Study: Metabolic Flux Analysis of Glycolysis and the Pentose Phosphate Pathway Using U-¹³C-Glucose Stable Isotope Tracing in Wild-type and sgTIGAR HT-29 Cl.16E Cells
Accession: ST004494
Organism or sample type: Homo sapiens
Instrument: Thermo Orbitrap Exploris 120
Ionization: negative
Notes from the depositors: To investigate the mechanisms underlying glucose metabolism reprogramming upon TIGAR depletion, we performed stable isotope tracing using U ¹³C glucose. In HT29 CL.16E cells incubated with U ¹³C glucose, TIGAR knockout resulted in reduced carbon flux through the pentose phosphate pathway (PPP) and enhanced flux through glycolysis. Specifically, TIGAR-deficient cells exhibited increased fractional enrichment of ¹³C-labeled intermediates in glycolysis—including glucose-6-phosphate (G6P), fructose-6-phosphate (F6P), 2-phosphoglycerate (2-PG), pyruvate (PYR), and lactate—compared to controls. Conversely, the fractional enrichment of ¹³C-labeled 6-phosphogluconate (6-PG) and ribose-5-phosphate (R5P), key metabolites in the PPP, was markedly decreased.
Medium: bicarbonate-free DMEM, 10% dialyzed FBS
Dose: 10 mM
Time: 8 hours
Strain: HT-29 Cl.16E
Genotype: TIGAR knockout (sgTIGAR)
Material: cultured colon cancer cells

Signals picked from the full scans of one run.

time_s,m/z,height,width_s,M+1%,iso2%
292,134.0472,2.4e5,17,-,-
292,116.0717,3.3e5,5,-,-
292,347.1031,2.0e5,3,17,-
292,590.9675,2.0e5,19,-,-
294,116.9286,1.1e6,4,-,-
295,119.9470,1.9e5,17,-,-
296,283.0286,1.8e5,21,-,-
296,143.9915,8.1e5,18,-,-
296,201.0711,2.9e5,3,-,-
297,116.9725,3.6e5,10,-,-
297,92.0345,2.3e5,8,-,-
297,116.9286,1.1e6,3,-,-
299,168.0246,7.9e5,1,-,-
299,78.9590,2.5e5,8,-,-
300,168.0246,1.2e6,2,3,4
300,374.0834,5.8e5,3,-,-
300,456.0865,2.3e5,3,-,-
300,314.0624,4.1e5,3,-,-
300,286.0602,2.5e5,3,-,-
300,203.0231,2.4e5,27,-,-
302,116.9286,1.1e6,5,-,-
302,116.9725,3.2e5,4,-,-
303,168.9894,3.7e5,5,-,-
303,194.9058,1.2e6,10,-,-
303,134.8947,4.1e5,17,-,-
303,195.9058,1.9e5,17,11,-
304,92.0345,2.2e5,3,-,-
304,103.0037,1.9e5,2,-,-
304,265.0331,3.2e5,5,-,-
305,78.9590,3.8e5,6,-,-
306,217.0586,2.1e5,1,-,-
306,116.9286,9.1e5,1,-,-
306,185.0567,4.5e5,1,-,-
306,152.9958,9.4e5,1,-,-
306,154.0622,8.7e5,11,-,-
306,103.0037,4.7e5,4,-,-
306,460.0578,4.4e5,4,21,-
306,542.0608,4.0e5,4,-,-
306,502.9902,1.8e5,2,-,-
306,114.0561,5.5e5,2,-,-
306,400.0367,3.1e5,4,-,-
306,195.0510,3.0e5,2,-,-
306,158.0459,2.6e5,2,-,-
306,92.0345,2.2e5,3,-,-
307,112.0517,4.9e5,19,-,-
307,697.0957,3.6e5,3,21,-
307,187.0635,2.7e5,2,-,-
307,272.0072,2.7e5,4,-,-
307,313.1349,2.3e5,2,-,-
307,201.0711,7.6e5,4,6,-
307,378.0547,5.3e5,4,10,-
307,527.0001,4.9e5,24,-,-
307,91.0504,3.5e5,3,-,-
307,215.0457,2.8e5,2,-,-
307,852.1309,2.6e5,2,27,-
307,152.9958,1.5e6,1,-,-
307,688.1242,1.4e6,2,18,6
307,217.0586,1.2e6,2,4,-
307,533.0895,9.7e5,2,17,4
307,313.9738,6.6e5,2,-,-
307,925.1620,6.5e5,2,28,-
307,615.0924,6.4e5,3,19,5
307,770.1274,5.1e5,2,26,-
307,666.1426,3.5e5,2,27,-
307,903.1807,3.4e5,2,30,-
307,429.1044,3.4e5,2,12,-
307,467.0603,2.9e5,2,-,-
307,236.0306,2.6e5,3,-,-
307,536.0640,2.3e5,3,18,-
307,382.1215,2.2e5,2,-,-
307,704.0979,2.1e5,2,-,-
307,568.2050,1.4e6,3,-,-
307,78.9590,1.1e6,3,-,-
307,203.0867,5.5e5,2,-,-
307,521.9834,3.3e5,23,-,-
307,556.1647,2.9e5,2,26,-
307,473.0682,2.8e5,2,20,-
307,435.1732,2.6e5,2,20,-
307,203.0230,2.5e5,7,-,-
307,779.0990,2.2e5,3,22,-
307,771.2844,2.0e5,2,-,-
307,555.0716,1.8e5,3,-,-
308,759.2441,1.8e6,2,32,10
308,202.0788,1.0e6,2,14,-
308,134.0472,2.4e5,1,-,-
308,168.9894,4.6e5,16,-,-
308,580.1650,1.9e5,2,-,-
308,607.1840,9.1e5,2,22,7
308,112.0517,4.9e5,2,-,-
308,324.0936,1.9e5,2,-,-
308,443.1407,1.9e5,3,-,-
309,416.1448,9.6e5,2,-,-
309,217.0030,4.9e5,58,-,-
309,528.0036,3.4e5,26,-,-
309,92.0345,2.1e5,2,-,-
309,194.9058,1.1e6,2,-,-
309,116.9286,9.9e5,3,-,-
310,574.9936,2.3e5,4,-,-
311,387.0262,4.9e5,5,12,-
311,116.9286,1.0e6,4,-,-
311,305.0231,6.7e5,5,-,-
311,223.0200,4.5e5,5,-,-
311,116.9725,3.4e5,5,-,-
311,551.0324,1.9e5,4,17,-
311,656.9968,1.9e5,4,17,-
311,201.0255,1.6e6,30,-,-
311,143.9915,7.0e5,5,3,-
311,469.0292,2.7e5,5,15,-
311,447.0343,2.6e5,23,-,-
312,194.9058,1.3e6,4,-,-
312,410.9874,3.1e5,4,-,-
312,195.9058,2.1e5,5,-,-
312,345.0154,1.9e5,5,-,-
313,514.0466,3.8e5,2,17,-
313,596.0499,2.0e5,2,-,-
313,432.0435,7.2e5,2,-,-
313,128.0353,5.9e5,1,-,-
313,133.0142,3.9e5,1,-,-
313,177.0337,3.2e5,1,-,-
313,366.0144,2.4e5,5,-,-
313,434.0501,2.3e5,2,-,-
314,350.0403,1.3e6,6,-,-
314,352.0471,5.0e5,6,-,-
314,701.0878,3.5e5,2,-,-
314,216.9812,2.7e5,2,-,-
314,193.0256,2.7e5,1,-,-
314,703.0950,2.2e5,2,42,-
314,410.0616,2.0e5,5,-,-
314,334.0716,1.0e6,2,15,21
314,679.1062,8.3e5,4,29,-
314,682.1166,2.3e5,2,-,-
314,346.0557,1.2e6,2,-,-
314,325.9908,1.1e6,3,-,-
314,638.1528,1.1e6,3,-,-
314,351.0725,9.1e5,3,-,-
314,332.0720,8.2e5,4,-,-
314,408.0084,7.4e5,3,-,-
314,277.1055,5.5e5,3,-,-
314,195.0330,5.2e5,1,-,-
314,352.0758,4.3e5,2,-,-
314,407.0037,3.2e5,3,-,-
314,305.0450,2.4e5,3,-,-
314,228.0990,2.3e5,4,-,-
314,115.0222,2.2e5,2,-,-
314,353.0793,2.0e5,3,-,-
314,990.2017,1.9e5,4,-,-
315,657.1246,1.7e6,3,25,-
315,639.1565,1.6e6,3,41,-
315,128.0353,1.4e6,1,-,-
315,344.0322,7.1e5,4,-,-
315,330.0548,3.5e5,4,-,-
315,212.0952,2.9e5,2,-,-
315,87.0087,2.5e5,2,-,-
315,663.1448,2.0e5,3,-,-
315,606.8747,1.8e5,3,-,-
315,177.0339,1.3e6,3,-,-
315,312.0857,1.1e6,3,-,-
315,292.0794,6.6e5,2,-,-
315,196.0364,6.0e5,2,-,-
315,615.1675,5.7e5,2,32,-
315,113.0155,3.8e5,2,-,-
315,651.1161,2.8e5,3,-,-
315,293.0828,2.6e5,3,-,-
315,673.0982,2.4e5,4,-,-
315,74.0241,1.8e5,3,-,-
315,191.0197,1.9e6,2,14,-
315,160.0074,1.8e6,3,-,-
315,143.0462,1.7e6,3,-,-
315,193.0264,1.5e6,2,-,-
315,276.1023,1.2e6,3,-,-
315,78.9590,1.2e6,2,-,-
315,659.1318,1.0e6,3,38,-
315,613.1602,6.9e5,2,34,-
315,309.0816,6.7e5,4,-,-
315,179.0462,5.3e5,3,-,-
315,641.1632,5.2e5,3,57,40
315,76.5195,5.1e5,3,-,-
315,258.0917,4.0e5,2,26,-
315,130.0421,3.6e5,3,-,-
315,112.0122,3.4e5,2,-,-
315,333.0754,3.4e5,4,-,-
315,617.1738,3.0e5,2,-,-
315,231.0445,2.8e5,3,-,-
315,529.0069,2.7e5,3,-,-
315,273.9811,2.6e5,9,-,-
315,653.1395,2.5e5,2,-,-
315,658.1562,2.4e5,2,-,-
315,346.0391,2.4e5,4,-,-
315,197.0567,2.3e5,3,-,-
315,70.5717,2.2e5,2,-,-
315,146.0459,2.1e5,2,-,-
315,137.0277,2.0e5,4,-,-
315,242.0784,1.8e5,2,-,-
315,406.0017,1.8e6,3,-,-
315,382.1215,1.1e6,2,-,-
315,210.0884,8.4e5,3,16,-
315,111.0088,8.1e5,2,-,-
315,661.1389,5.2e5,3,51,-
315,986.1898,3.9e5,3,27,72
315,964.2080,3.3e5,3,58,-
315,92.0345,2.8e5,9,-,-
315,683.1202,2.8e5,3,-,-
315,162.0141,2.1e5,3,-,-
315,197.0398,2.1e5,2,-,-
315,1010.1772,1.9e5,4,-,-
315,653.1233,1.9e5,3,-,-
316,203.0866,1.5e6,3,-,-
316,391.0928,1.2e6,2,17,-
316,195.0331,7.2e5,2,-,-
316,133.0143,7.2e5,3,14,-
316,966.2142,4.3e5,3,57,92
316,194.0298,3.8e5,2,-,-
316,136.0243,2.9e5,4,-,-
316,95.0251,2.5e5,3,-,-
316,641.0906,2.0e5,10,-,-
316,171.0411,1.9e5,3,-,-
316,695.0800,1.8e5,5,-,-
316,267.0721,3.1e5,4,-,-
316,88.0404,3.1e5,6,-,-
316,410.0152,2.3e5,3,-,-
316,664.1177,8.6e5,3,25,-
316,669.1344,7.9e5,3,-,-
316,681.1137,5.8e5,4,-,-
316,187.0248,5.0e5,2,-,-
316,674.1510,4.9e5,2,-,-
316,110.9853,3.4e5,4,-,-
316,125.0244,2.0e5,2,-,-
316,167.0657,3.9e5,2,-,-
316,99.0452,3.8e5,2,-,-
316,101.0244,2.5e5,2,-,-
316,165.0590,2.4e5,2,-,-
316,703.0958,1.9e5,2,35,52
317,161.0456,1.4e6,2,7,10
317,203.0231,2.6e5,9,-,-
317,434.0501,2.2e5,3,-,-
317,413.0362,2.0e5,2,-,-
317,116.9286,7.6e5,2,-,-
317,448.0173,1.8e5,3,-,-
317,432.0434,5.9e5,3,17,-
317,321.1303,3.8e5,5,-,-
318,194.9059,9.5e5,3,-,-
318,387.0262,2.1e5,4,-,-
318,146.9660,1.4e6,2,-,-
318,116.9286,8.2e5,2,-,-
318,596.0496,2.0e5,2,-,-
318,154.0622,8.2e5,4,9,-
318,143.9915,2.7e5,2,-,-
318,305.0231,2.5e5,4,-,-
319,239.0398,3.4e5,3,-,-
319,640.1942,2.0e5,3,31,-
319,78.9590,5.0e5,1,-,-
319,644.0391,3.0e5,2,18,-
319,649.0559,2.7e5,2,18,-
319,724.0762,1.8e5,2,67,-
320,684.0839,6.5e5,2,24,-
320,567.0525,6.1e5,2,15,-
320,689.1006,5.6e5,2,31,8
320,149.0559,4.2e5,1,-,-
320,694.1174,3.7e5,2,37,17
320,572.0692,3.4e5,2,34,12
320,754.1389,2.9e5,2,41,-
320,666.1155,2.2e5,3,-,-
320,150.0591,1.6e6,2,-,-
320,193.0263,6.4e5,1,-,-
320,562.0358,5.3e5,2,17,-
320,744.1054,3.5e5,2,28,-
320,749.1222,3.4e5,2,26,-
320,74.1247,2.3e5,3,-,-
320,231.0235,6.3e5,2,-,-
320,549.0840,5.3e5,3,-,-
320,134.8947,4.9e5,6,-,-
320,544.0671,4.5e5,3,-,-
320,233.0302,3.4e5,2,-,-
320,548.0805,3.0e5,2,-,-
320,671.1320,3.0e5,2,-,-
320,322.0900,2.6e5,4,-,-
320,406.0017,2.5e5,3,-,-
320,73.5673,2.4e5,2,-,-
320,235.0369,2.3e5,2,-,-
320,186.9787,1.9e5,3,-,-
320,104.0627,8.2e5,1,-,-
320,185.9771,4.9e5,2,-,-
320,187.9836,2.9e5,1,-,-
320,158.9391,2.3e5,3,-,-
320,250.0309,2.0e5,4,-,-
321,111.0088,1.8e6,1,-,-
321,195.0331,1.3e6,2,22,-
321,133.0143,1.2e6,6,-,-
321,129.0386,8.9e5,1,-,-
321,831.1371,6.7e5,2,39,47
321,841.1708,4.7e5,2,51,42
321,853.1185,3.2e5,2,58,-
321,137.0277,2.5e5,2,-,-
321,116.0254,1.9e5,2,-,-
321,196.0364,1.0e6,2,-,-
321,185.9774,8.8e5,2,-,-
321,231.0986,8.1e5,2,-,-
321,836.1539,6.5e5,2,36,55
321,114.0188,5.2e5,3,-,-
321,165.9602,4.9e5,3,-,-
321,195.0510,4.6e5,4,-,-
321,858.1353,4.5e5,2,-,-
321,421.1576,4.2e5,3,-,-
321,814.1717,2.9e5,2,-,-
321,863.1519,2.9e5,2,41,60
321,227.9606,2.6e5,2,-,-
321,184.9740,2.4e5,1,-,-
321,819.1883,2.4e5,1,-,-
321,809.1549,2.3e5,2,-,-
321,816.1782,2.2e5,2,46,68
321,203.0198,2.1e5,3,-,-
321,184.9709,2.0e5,3,-,-
321,860.1419,1.9e5,2,-,-
321,811.1618,1.9e5,1,62,-
321,168.0278,1.9e6,3,8,-
321,200.9863,1.5e6,2,9,-
321,170.0345,8.1e5,3,-,-
321,186.9808,6.8e5,2,-,-
321,247.9779,4.0e5,2,-,-
321,840.1670,2.7e5,2,-,-
321,249.9846,2.5e5,2,-,-
321,298.1297,2.3e5,4,-,-
321,528.0799,1.9e5,2,-,-
321,844.1798,1.9e5,2,77,-
322,320.0978,1.9e6,2,-,-
322,318.0910,1.5e6,2,-,-
322,321.1012,1.3e6,2,-,-
322,337.0630,1.2e6,2,17,-
322,201.0711,1.1e6,5,17,17
322,322.1045,1.0e6,2,-,-
322,361.0516,7.1e5,2,-,-
322,323.1080,4.7e5,2,-,-
322,343.0830,4.6e5,2,-,-
322,171.0379,4.0e5,3,-,-
322,324.1112,3.3e5,2,-,-
322,365.0649,2.9e5,2,-,-
322,167.9668,2.9e5,2,-,-
322,175.0158,2.8e5,3,-,-
322,855.1251,2.7e5,2,-,-
322,835.1499,2.3e5,3,-,-
322,156.9965,2.2e5,2,-,-
322,265.1479,2.1e5,2,-,-
322,530.0867,2.0e5,2,-,-
322,377.0255,1.9e5,2,-,-
322,183.9707,1.9e6,2,-,-
322,115.0036,1.5e6,2,-,-
322,339.0696,1.1e6,2,-,-
322,117.0104,8.1e5,1,-,-
322,359.0448,7.9e5,2,17,-
322,342.0796,7.4e5,2,-,-
322,364.0616,5.0e5,2,-,-
322,147.0430,5.0e5,2,-,-
322,119.0170,4.7e5,1,-,-
322,451.0963,4.0e5,2,-,-
322,532.0933,2.9e5,2,-,-
322,330.0766,2.4e5,3,-,-
322,127.0037,2.1e5,2,-,-
322,533.0968,2.0e5,2,-,-
322,379.0323,1.9e5,2,-,-
322,375.0188,1.9e5,2,-,-
322,203.0866,1.1e6,2,-,-
322,341.0763,9.4e5,2,-,-
322,118.0137,7.7e5,1,-,-
322,187.9841,6.7e5,2,-,-
322,245.9711,6.4e5,3,-,-
322,363.0583,6.0e5,2,-,-
322,172.0412,5.2e5,3,-,-
322,340.0729,5.1e5,2,-,-
322,173.0446,4.1e5,2,-,-
322,344.0864,3.8e5,2,-,-
322,129.0194,3.3e5,4,-,-
322,362.0549,3.1e5,2,-,-
322,379.1358,2.9e5,3,-,-
322,442.0733,2.8e5,2,-,-
322,229.9672,2.6e5,3,-,-
322,345.0897,2.5e5,2,-,-
322,355.0435,2.4e5,2,-,-
322,309.0398,1.9e5,2,-,-
322,444.0797,1.8e5,1,-,-
322,535.1035,1.8e5,2,-,-
322,202.0788,1.9e6,4,14,-
322,116.0264,4.7e5,1,-,-
322,404.5590,4.3e5,3,-,-
322,224.0872,3.8e5,2,-,-
322,372.9634,3.6e5,2,-,-
322,85.0295,3.0e5,4,-,-
322,305.0449,2.9e5,4,-,-
322,189.0041,2.5e5,3,-,-
322,353.0367,2.3e5,2,-,-
322,518.0777,1.9e5,1,-,-
323,301.0654,1.4e6,2,27,-
323,303.0721,1.4e6,2,-,-
323,305.0788,1.4e6,2,-,-
323,221.0771,1.4e6,2,12,-
323,304.0754,1.3e6,2,-,-
323,196.0365,1.1e6,2,-,-
323,306.0820,1.0e6,2,-,-
323,113.0155,9.7e5,5,-,-
323,223.0838,6.5e5,2,-,-
323,74.0239,5.2e5,3,-,-
